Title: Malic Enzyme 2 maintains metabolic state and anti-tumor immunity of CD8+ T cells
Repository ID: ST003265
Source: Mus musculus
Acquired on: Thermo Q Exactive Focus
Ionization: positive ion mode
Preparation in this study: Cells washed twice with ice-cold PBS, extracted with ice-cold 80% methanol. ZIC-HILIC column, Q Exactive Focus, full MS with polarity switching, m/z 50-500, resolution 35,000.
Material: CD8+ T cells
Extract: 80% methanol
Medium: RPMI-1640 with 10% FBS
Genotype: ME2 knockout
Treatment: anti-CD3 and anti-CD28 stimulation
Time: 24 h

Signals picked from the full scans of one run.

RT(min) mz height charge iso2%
15.27 517.012 1.3e7 - -
15.27 829.004 8.0e6 - -
15.27 543.982 7.9e6 - -
15.27 907.982 7.7e6 - -
15.27 763.022 6.5e6 - -
15.27 814.500 6.5e6 - -
15.27 855.501 6.2e6 - -
15.27 601.983 5.9e6 - -
15.27 621.473 5.8e6 - -
15.27 84.557 5.8e6 - -
15.27 978.005 5.7e6 - -
15.27 966.024 5.5e6 - -
15.27 796.958 5.3e6 2 -
15.27 683.986 4.8e6 - -
15.27 845.025 4.7e6 - -
15.27 867.482 4.7e6 - -
15.27 642.985 4.6e6 - -
15.27 989.986 3.9e6 - -
15.27 104.990 3.9e6 - -
15.27 770.963 3.7e6 - -
15.27 732.999 3.4e6 - -
15.27 78.108 3.3e6 - -
15.27 514.982 3.1e6 - -
15.27 765.989 3.0e6 - -
15.27 186.990 3.0e6 - -
15.27 847.992 2.9e6 - -
15.29 679.014 1.8e8 1 4
15.29 761.017 1.2e8 - -
15.29 843.020 8.6e7 1 -
15.29 702.975 6.7e7 - -
15.29 567.990 4.8e7 1 -
15.29 925.023 3.6e7 1 -
15.29 649.993 3.3e7 - -
15.29 418.989 2.1e7 - -
15.29 582.995 1.6e7 - -
15.29 772.997 1.6e7 - -
15.29 609.493 1.4e7 - -
15.29 948.984 1.3e7 - -
15.29 896.001 1.3e7 - -
15.29 855.000 1.1e7 - -
15.29 825.979 9.8e6 - -
15.29 747.001 9.8e6 - -
15.29 884.021 7.7e6 - -
15.29 457.969 7.0e6 - -
15.29 867.984 6.0e6 - -
15.29 679.515 6.0e6 - -
15.29 843.521 5.7e6 - -
15.29 761.518 5.6e6 - -
15.29 801.974 5.1e6 - -
15.29 896.503 5.0e6 - -
15.29 609.994 4.6e6 - -
15.29 724.988 4.4e6 - -
15.29 883.977 4.2e6 - -
15.29 93.669 4.1e6 - -
15.29 806.991 4.0e6 - -
15.29 501.995 3.7e6 - -
15.29 978.506 3.2e6 - -
15.29 852.965 2.9e6 - -
15.29 830.992 2.7e6 - -
15.29 667.488 2.7e6 - -
15.29 672.006 2.6e6 - -
15.29 993.010 2.6e6 - -
15.29 789.991 2.5e6 - -
15.29 925.524 2.5e6 - -
15.29 106.996 2.4e6 - -
15.29 666.002 2.4e6 - -
15.29 631.004 2.4e6 - -
15.31 268.998 1.0e9 1 -
15.31 515.008 4.7e8 1 -
15.31 433.004 4.5e8 1 -
15.31 104.992 4.2e8 - -
15.31 186.995 4.1e8 - -
15.31 351.001 2.5e8 - -
15.31 526.988 5.2e7 1 -
15.31 608.991 4.4e7 - -
15.31 598.014 4.3e7 1 3
15.31 485.986 2.7e7 - -
15.31 690.994 2.6e7 - -
15.31 762.020 2.3e7 - -
15.31 731.996 2.2e7 2 -
15.31 661.973 1.7e7 - -
15.31 568.491 1.6e7 - -
15.31 497.967 1.6e7 - -
15.31 720.015 1.5e7 2 -
15.31 743.976 1.4e7 - -
15.31 638.012 1.4e7 - -
15.31 621.975 1.3e7 - -
15.31 664.998 1.3e7 - -
15.31 650.494 1.1e7 1 -
15.31 773.499 9.5e6 - -
15.31 937.003 9.2e6 - -
15.31 691.496 9.0e6 - -
15.31 584.983 8.5e6 - -
15.31 486.488 6.3e6 - -
15.31 802.520 6.2e6 - -
15.31 707.988 5.8e6 - -
15.31 625.985 5.7e6 2 -
15.31 519.980 5.6e6 - -
15.31 560.982 5.6e6 - -
15.31 638.514 4.9e6 - -
15.31 884.522 4.8e6 - -
15.31 666.986 4.8e6 - -
15.31 595.975 4.1e6 - -
15.31 353.006 4.1e6 - -
15.31 650.996 3.9e6 - -
15.31 911.007 3.7e6 - -
15.31 188.999 3.7e6 - -
15.31 736.968 3.6e6 - -
15.31 597.512 3.6e6 - -
15.31 966.526 3.6e6 - -
15.31 949.485 3.5e6 2 -
15.31 795.011 3.5e6 - -
15.31 826.982 3.1e6 - -
15.31 836.012 3.1e6 - -
15.31 502.980 2.7e6 - -
15.31 965.979 2.6e6 - -
15.31 583.999 2.6e6 - -
15.33 538.969 9.1e7 - -
15.33 579.970 2.0e7 - -
15.33 105.996 1.0e7 - -
15.33 444.985 6.2e6 - -
15.33 472.997 6.0e6 - -
15.33 448.978 4.1e6 - -
15.33 390.994 3.8e6 - -
15.33 530.981 3.5e6 - -
15.33 960.965 3.2e6 - -
15.33 879.463 2.8e6 - -
15.33 415.964 2.7e6 - -
15.33 756.459 2.6e6 - -
15.33 818.971 2.6e6 - -
15.33 486.989 2.5e6 - -
15.33 544.483 2.5e6 - -
15.35 292.960 9.1e7 - -
15.35 226.988 4.9e7 - -
15.35 644.933 1.1e7 - -
15.35 496.958 8.0e6 - -
15.35 284.972 7.5e6 - -
15.35 632.953 7.4e6 - -
15.35 808.939 7.4e6 - -
15.35 890.942 4.1e6 - -
15.35 366.975 3.1e6 - -
15.35 202.969 3.0e6 - -
15.35 540.948 2.4e6 - -
15.37 128.953 8.0e7 - -
15.37 562.930 1.1e7 - -
15.37 332.952 1.1e7 - -
15.37 480.927 1.0e7 - -
15.37 398.924 8.8e6 - -
15.37 414.955 7.0e6 - -
15.37 468.946 5.0e6 - -
15.37 685.935 3.6e6 - -
15.37 521.928 2.9e6 - -
15.39 250.949 1.3e7 - -
15.39 316.921 7.9e6 - -
15.41 234.918 5.4e6 - -
15.41 274.910 4.3e6 - -
15.43 104.992 4.6e7 - -
15.43 140.002 8.2e6 - -
15.43 206.055 2.8e6 - -
15.43 180.978 2.8e6 1 -
15.45 184.073 5.5e6 1 -
15.50 128.954 1.1e7 - -
15.53 74.096 3.3e6 1 -
15.64 158.012 3.7e6 - -
15.67 184.073 3.7e6 - -
15.69 104.992 7.1e6 - -
15.79 158.012 3.9e6 - -
15.82 104.992 4.6e6 - -
15.87 140.002 8.7e6 - -
15.92 399.144 4.0e6 1 5
15.99 104.992 3.1e6 - -
16.04 140.002 9.8e6 - -
16.18 140.002 1.2e7 - -
16.22 158.012 5.0e6 - -
16.22 181.028 4.9e6 - -
16.38 181.028 5.6e6 - -
16.48 140.002 1.4e7 1 -
16.48 158.012 6.1e6 - -
16.62 181.028 5.4e6 1 -
16.62 98.975 2.6e6 - -
16.64 158.012 6.0e6 - -
16.83 140.002 1.3e7 - -
16.86 181.028 4.9e6 - -
16.97 133.097 4.2e6 1 -
16.98 116.071 4.1e6 1 -
17.33 158.012 5.5e6 - -
17.56 158.012 5.4e6 - -
17.61 175.119 7.0e7 1 1
17.81 140.002 1.2e7 - -
17.87 200.023 2.6e6 - -
18.06 158.012 5.2e6 - -
18.08 181.028 3.9e6 - -
18.09 140.002 1.2e7 - -
18.37 140.002 1.0e7 - -
18.41 200.023 2.6e6 - -
18.45 246.181 3.4e6 1 -
18.51 140.002 1.1e7 - -
18.69 140.002 1.1e7 - -
18.69 158.012 5.3e6 - -
18.70 357.250 2.7e6 1 2
18.75 140.002 1.1e7 - -
18.96 158.013 5.0e6 - -
19.07 140.002 1.1e7 - -
19.07 158.013 5.2e6 - -
19.15 140.002 1.0e7 - -
19.39 140.002 9.7e6 - -
19.43 181.029 2.7e6 - -
19.51 140.002 1.1e7 - -
19.62 158.013 4.9e6 - -
19.63 140.002 9.8e6 - -
19.72 158.013 4.8e6 - -
19.79 140.002 9.5e6 - -
19.95 140.002 9.5e6 - -
19.98 149.023 2.4e6 - -
20.18 149.023 2.4e6 - -
20.20 200.023 2.8e6 - -
20.33 149.023 2.4e6 - -
20.41 140.002 8.2e6 - -
20.56 149.023 2.4e6 - -
20.62 140.002 7.6e6 - -
20.79 149.023 2.6e6 - -
20.85 140.002 7.2e6 - -
20.93 163.039 3.7e6 - -
21.04 140.002 6.3e6 - -
21.08 140.002 6.3e6 - -
21.63 140.002 4.7e6 - -
21.63 149.023 2.6e6 - -
21.67 140.002 4.7e6 - -
21.80 163.039 4.4e6 - -
21.90 140.002 4.2e6 - -
21.96 149.023 2.7e6 - -
22.31 149.023 2.7e6 - -
22.38 163.039 4.6e6 - -
22.45 149.023 2.7e6 - -
22.54 149.023 2.6e6 - -
22.71 149.023 2.6e6 - -
22.91 149.023 2.8e6 - -
23.35 163.039 4.8e6 - -
23.73 149.023 2.6e6 - -
24.39 163.039 4.7e6 - -
24.54 149.023 2.6e6 - -
24.84 149.023 2.6e6 - -
24.93 239.001 5.3e6 - -
25.01 161.024 8.0e6 1 4
25.01 163.039 5.1e6 1 -
25.01 135.080 2.6e6 - -
25.03 252.069 4.4e6 1 4
25.18 149.023 3.9e6 1 -
25.18 279.159 2.7e6 1 -
25.27 338.342 9.1e6 1 3
25.29 360.323 3.3e6 1 -
25.68 97.076 2.7e6 - -
25.77 97.076 3.7e6 - -
25.83 97.076 4.1e6 - -
